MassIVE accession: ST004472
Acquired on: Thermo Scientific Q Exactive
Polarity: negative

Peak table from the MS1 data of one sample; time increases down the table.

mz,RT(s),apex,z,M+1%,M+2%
96.960,166,3.6e5,-,-,-
376.269,166,2.7e5,-,-,-
357.206,166,2.5e5,-,-,-
451.205,166,1.9e5,-,-,-
416.300,166,1.9e5,-,-,-
419.186,166,1.6e5,-,-,-
280.115,166,1.6e5,-,-,-
379.015,166,1.3e5,-,-,-
356.676,166,1.2e5,-,-,-
270.007,166,1.1e5,-,-,-
417.601,167,4.8e5,-,-,-
158.959,167,3.2e5,-,-,-
255.365,167,2.4e5,-,-,-
412.343,167,2.4e5,1,43,-
276.948,167,2.3e5,-,-,-
122.975,167,2.3e5,-,-,-
659.546,167,2.1e5,-,-,-
256.101,167,2.0e5,-,-,-
303.996,167,2.0e5,-,-,-
479.337,167,1.8e5,-,-,-
381.687,167,1.7e5,-,-,-
154.014,167,1.6e5,-,-,-
418.057,167,1.6e5,-,-,-
429.195,167,1.5e5,-,-,-
250.993,167,1.5e5,-,-,-
272.965,167,1.3e5,-,-,-
229.180,167,1.2e5,-,-,-
78.896,167,1.1e5,-,-,-
417.042,167,4.6e5,-,-,-
93.034,167,4.4e5,-,-,-
297.243,167,3.9e5,-,-,-
137.024,167,2.4e5,-,-,-
255.360,167,2.3e5,-,-,-
371.280,167,2.2e5,-,-,-
246.007,167,2.2e5,-,-,-
452.308,167,1.8e5,-,-,-
299.044,167,1.6e5,-,-,-
112.955,167,1.6e5,-,-,-
610.512,167,1.5e5,-,-,-
261.070,167,1.3e5,-,-,-
